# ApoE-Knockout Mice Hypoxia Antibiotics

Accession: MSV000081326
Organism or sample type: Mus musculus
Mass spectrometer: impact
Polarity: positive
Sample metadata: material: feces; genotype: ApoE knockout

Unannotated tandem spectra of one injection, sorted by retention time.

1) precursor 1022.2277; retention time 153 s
817.5800   6
393.2906   4
392.2861   18
391.2833   66
375.2782   4
374.2757   25
373.2732   100
357.2679   4
356.2653   21
355.2624   72
338.2554   3
337.2520   10
159.1161   5

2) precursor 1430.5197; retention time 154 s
818.5878   12
817.5719   20
453.3019   7
448.3245   7
431.2806   7
415.3198   7
413.3125   11
409.2903   9
407.2743   9
395.2952   7
392.2873   32
391.2809   100
389.2428   10
375.2759   8
374.2759   33
374.2227   8
373.2742   85
356.2644   11
355.2620   77
338.2505   6
191.1486   6
106.0664   6

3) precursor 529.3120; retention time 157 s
414.3061   26
413.3036   100
395.2914   33
355.2631   25
353.2151   23
340.1955   22
338.2592   19
326.1858   24
314.1392   22
303.1119   34
301.2138   22
285.1590   20
275.1238   23
257.1136   21
251.1487   44
210.0868   22
209.1091   20
199.1788   29
197.1339   27
185.0944   27
172.0719   40
110.0704   60

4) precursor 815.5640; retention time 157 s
374.2766   15
373.2740   100
356.2660   6
355.2632   34

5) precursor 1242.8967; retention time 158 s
818.5841   9
817.5811   21
799.5713   4
427.3241   7
426.3209   31
391.2841   8
374.2772   23
373.2745   100
355.2633   10

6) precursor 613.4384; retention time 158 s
375.2797   9
374.2748   31
373.2726   100
356.2629   37
355.2621   100
338.2539   7
337.2521   12
261.1835   11
247.1676   16
231.1754   10
227.1790   6
227.1405   5
223.1675   7
213.1631   12
211.1496   6
209.1338   9
207.1366   6
195.1399   5
173.1304   8
147.1163   9
133.1025   5
121.0997   5

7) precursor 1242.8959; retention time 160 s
819.5861   4
818.5829   15
817.5814   26
799.5713   5
431.2746   6
427.3232   12
426.3208   48
391.2830   13
375.2790   3
374.2762   30
373.2733   100
356.2651   6
355.2626   24

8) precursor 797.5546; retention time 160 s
391.2912   6
390.2741   7
389.2678   23
389.1899   4
375.2766   6
374.2762   28
373.2728   94
371.2569   11
357.2684   9
356.2642   28
355.2621   100
354.2534   7
353.2481   22
337.2524   5
335.2313   4
259.1669   4
247.1700   6
245.1540   6
213.1636   4
177.1292   4
159.1172   5
147.1155   4

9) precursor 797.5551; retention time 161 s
390.2714   7
389.2681   13
386.1683   6
374.2782   11
373.2734   79
373.1981   5
372.2570   6
371.2568   15
357.2763   13
356.2640   19
355.2620   100
353.2445   17
337.2524   12
263.2028   6
255.2126   5
247.1655   9
231.1750   5
229.1560   5
195.1378   5
161.1363   4
159.1184   5
147.1154   7

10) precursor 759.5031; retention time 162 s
374.2771   14
373.2729   83
373.1928   7
357.2119   7
356.2663   19
355.2628   100
355.1823   7
353.2372   10
353.1689   7
337.2447   7
335.2181   6
333.2048   11
319.1865   8
305.2083   18
287.1982   10
267.1715   6
261.1865   8
245.1529   7
227.1436   7
223.1374   8
184.0728   33
147.1165   6

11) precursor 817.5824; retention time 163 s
482.3321   14
429.2551   14
423.1992   15
413.2021   15
408.2865   13
407.2752   12
404.1565   14
374.2747   23
373.2721   57
371.2574   12
356.2683   44
355.2619   100
353.2375   12
345.2181   13
298.1886   12
275.2004   16
247.1671   14
226.1536   15
213.1223   16
191.0635   13
184.0720   44
148.0296   12

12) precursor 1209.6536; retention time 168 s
619.3380   7
618.3328   15
617.3265   42
616.3163   39
615.3146   100
326.1528   6
325.1517   27
315.1695   4
314.1557   6
313.1524   37
303.1673   3
202.0820   5

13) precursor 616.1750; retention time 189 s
616.1755   100
614.1859   8
571.3372   3
559.1663   6
558.1652   18
558.0177   3
557.1630   48
556.1721   3
555.1660   7
498.1423   4
446.3224   4
393.3010   3
357.2796   4
345.2810   3
315.1628   3
300.2052   3
249.1105   3
227.1068   6
187.1175   3
177.0552   3
149.1291   3
95.0866   3

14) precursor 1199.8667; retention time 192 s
808.5753   9
807.5734   17
434.2957   7
433.2919   23
416.2853   25
415.2820   100

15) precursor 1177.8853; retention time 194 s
786.5943   4
785.5908   7
375.2891   14
358.2820   20
357.2795   100
339.2682   4

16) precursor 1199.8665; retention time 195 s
809.5773   3
808.5761   8
807.5719   17
434.2948   7
433.2921   29
417.2867   6
416.2843   29
415.2815   100
414.2675   3
413.2651   11

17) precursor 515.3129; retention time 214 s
478.3263   5
460.2504   16
459.2470   100
415.2209   5
314.2747   5
313.2730   29
216.9767   3
164.9929   4
146.9809   25
104.1059   36
86.0948   4

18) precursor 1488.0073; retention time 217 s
993.6765   9
992.6746   24
991.6714   51
599.4398   3
498.3447   5
497.3421   26
496.3397   100
478.3307   4
184.0730   9
104.1064   10

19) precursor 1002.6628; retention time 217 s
992.6722   8
991.6703   14
520.3245   4
519.3238   23
518.3203   76
498.3408   5
497.3422   25
496.3391   100
478.3264   6
460.2497   8
459.2488   24
184.0729   31
104.1057   31

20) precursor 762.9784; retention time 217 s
762.9750   20
534.2895   10
519.3206   5
518.3192   36
516.3130   5
515.8148   22
515.3120   29
510.3570   5
496.3379   8
486.2817   9
485.7707   7
479.3301   5
478.3251   9
460.2520   9
459.2474   55
313.2719   9
240.1037   7
185.0744   6
184.0729   44
105.1080   5
104.1058   100
86.0950   5

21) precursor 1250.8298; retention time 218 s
1015.6611   3
1014.6592   9
1013.6488   16
993.6745   5
992.6754   15
991.6738   24
758.5669   4
599.4378   5
520.3245   5
519.3243   20
518.3197   65
510.3521   7
498.3456   9
497.3406   34
496.3390   100
478.3318   6
460.2538   5
459.2469   12
185.0730   3
184.0725   39
105.1093   6
104.1059   43

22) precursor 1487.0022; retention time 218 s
993.6794   8
992.6757   24
991.6712   46
599.4382   4
498.3455   4
497.3418   25
496.3396   100
478.3289   4
184.0733   11
104.1061   7

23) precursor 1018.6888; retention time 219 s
1018.6882   8
523.3576   9
522.3542   34
520.3306   3
519.3235   9
518.3199   9
498.3450   3
497.3417   15
496.3392   48
460.2510   4
459.2477   5
185.0760   5
184.0734   100
104.1061   16

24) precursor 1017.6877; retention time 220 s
1017.6864   13
523.3580   11
522.3550   36
519.3242   5
518.3209   10
497.3420   12
496.3399   55
478.3289   3
459.2495   5
185.0765   4
184.0736   100
104.1062   14

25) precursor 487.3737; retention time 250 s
487.3741   100
469.3876   8
469.2676   6
468.3104   6
385.3056   6
358.2671   6
343.3033   9
341.3002   12
339.1440   6
336.6732   6
289.1490   7
279.1595   7
270.0618   6
253.1955   6
214.1673   6
205.9479   7
174.0920   7
155.0646   6
139.0786   6
137.0943   7
130.0500   7
120.0052   7

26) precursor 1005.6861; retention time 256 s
666.6459   3
547.3579   5
546.3558   8
526.3779   8
525.3732   31
524.3699   100
507.3628   4
506.3616   7
487.2798   9
185.0763   3
184.0730   51
104.1048   24
86.0963   4

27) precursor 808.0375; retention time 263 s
805.5204   8
624.5079   9
548.3646   12
547.3461   19
546.3505   58
543.3303   14
488.2781   21
488.2318   8
487.2762   77
330.1863   8
310.3282   8
279.2129   8
236.1778   8
185.0768   16
184.0719   100
181.1085   8
151.1447   8
146.9807   18
109.1000   8
105.1143   8
104.1082   32
86.0972   17

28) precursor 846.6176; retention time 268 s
548.3586   6
547.3544   29
546.3516   100
489.2887   4
488.2820   28
487.2790   74
455.3329   4
146.9811   5
104.1064   44

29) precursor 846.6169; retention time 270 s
668.6362   3
666.6363   7
664.6132   3
548.3605   9
547.3537   35
546.3510   100
544.3304   4
489.2805   8
488.2833   23
487.2784   80
487.1986   6
485.2650   3
300.2856   3
184.0748   4
146.9827   9
105.1084   7
104.1064   40

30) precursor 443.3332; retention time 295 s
443.3328   100
338.1693   6
261.1319   5
255.2148   6
239.1803   7
187.1553   5
187.1149   8
178.0874   5
177.1294   5
177.0923   6
175.1455   6
173.0767   5
165.0919   6
164.1562   6
163.1551   7
151.1129   6
149.1259   5
149.0930   8
143.0842   7
137.0663   6
111.1054   5
85.0282   6

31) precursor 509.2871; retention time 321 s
509.2849   100
466.2357   4
413.3035   5
369.3517   11
273.2521   4
272.1078   7
257.0757   8
236.2329   5
230.2085   6
219.2180   4
201.1596   5
184.0727   9
175.1506   7
161.1317   8
149.1339   6
147.1152   8
142.0252   9
119.0908   5
107.0752   5
106.0658   4
95.0849   8
91.0517   4

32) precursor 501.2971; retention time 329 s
501.2954   100
499.3727   3
499.3303   4
484.3514   4
481.3584   4
471.3015   4
441.3035   5
374.2881   4
271.1297   4
262.0936   3
257.1431   6
251.1317   4
235.0909   3
197.0853   5
185.0739   4
184.0728   5
181.0923   4
143.0711   4
107.0381   5

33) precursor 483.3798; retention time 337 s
483.3809   100
481.2396   6
465.3176   4
417.3463   5
399.3356   6
366.3291   5
341.3074   5
321.2676   6
313.2756   5
311.1706   5
297.2369   7
279.2261   5
184.0730   5
173.1212   5
167.1050   5
166.0953   20
165.0903   40
121.0875   7
113.0074   5
95.0857   6
80.9416   8

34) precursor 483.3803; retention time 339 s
483.3779   100
481.3770   10
341.2118   6
331.2653   5
323.8482   6
321.2780   9
313.2726   6
290.8751   6
290.2166   7
287.1647   7
262.1616   6
229.1642   6
211.0227   6
198.1078   5
194.9921   7
175.1129   6
171.1043   7
166.0952   7
165.0909   14
162.1037   6
145.1413   6
106.0635   6

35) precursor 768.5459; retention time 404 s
768.5481   12
766.5657   7
710.4821   5
709.4706   6
628.5333   4
597.4661   4
586.4820   8
585.4937   6
585.4525   4
585.4064   4
564.5092   4
563.5040   8
480.3498   4
198.0882   4
185.0770   5
184.0733   100
164.9942   5
146.9801   25
124.9994   5
117.0567   4
109.0992   6
86.0968   5

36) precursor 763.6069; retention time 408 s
395.3037   4
394.2997   26
393.2969   100
186.0764   3
185.0770   7
184.0738   48

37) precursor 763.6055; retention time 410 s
394.3020   12
393.2958   37
186.0761   9
185.0771   23
184.0734   100
124.9983   4

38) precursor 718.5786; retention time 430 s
686.9517   8
556.5291   9
540.5281   7
538.5165   16
538.4795   7
520.5114   6
484.3034   8
320.2889   7
318.2957   13
301.2881   6
300.2853   18
282.2752   10
266.2921   6
252.2724   8
185.0732   16
184.0719   100
175.1302   10
136.9987   8
125.0000   18
117.0869   11
86.0913   7
85.0303   6

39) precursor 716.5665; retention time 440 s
714.5236   11
631.3692   11
538.5171   13
536.4963   14
518.4963   19
514.8511   9
502.4377   10
459.3045   9
433.2130   9
289.2304   9
284.2801   9
283.2875   11
282.2761   25
272.2557   14
265.2701   17
264.2694   100
252.2684   34
248.2012   9
195.0055   14
184.0730   46
157.1230   9
97.0278   10

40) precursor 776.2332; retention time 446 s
721.4685   16
597.5004   14
430.0855   15
375.0675   14
373.0794   31
371.0997   32
360.0266   19
359.0274   39
357.0680   21
356.0668   25
355.0710   100
341.0202   16
300.0579   15
299.0634   75
285.0138   25
267.0062   15
227.0213   15
225.0490   19
224.0657   24
223.0657   27
184.0706   18
167.0563   14

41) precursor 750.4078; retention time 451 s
748.5374   11
746.8265   8
727.1328   9
712.3837   22
711.3791   31
710.3820   53
709.3815   100
693.3066   7
617.5658   8
549.4752   8
330.9397   9
219.0885   7
184.0744   35
183.0972   9
160.1424   8
149.1294   8
146.9822   7
117.0870   7
106.0249   9
101.0607   8
97.0926   8
89.0597   10

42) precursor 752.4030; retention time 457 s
750.2480   6
712.3865   25
711.3775   45
711.2322   6
710.5552   6
710.3799   47
709.3806   100
708.4706   7
695.4630   6
693.3627   6
617.6005   8
614.3237   6
571.4742   12
481.2629   6
441.2163   7
350.2393   6
185.0614   7
184.0760   5
177.1588   5
167.0394   7
166.1295   7
146.9874   6

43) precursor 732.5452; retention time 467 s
730.4907   9
729.5408   6
729.5026   9
728.9914   7
704.0936   8
700.4682   9
699.9465   9
648.1013   8
618.0754   10
594.5054   17
390.2076   10
337.2547   9
236.2392   8
184.0728   100
115.0745   11
101.0647   12
89.0618   11
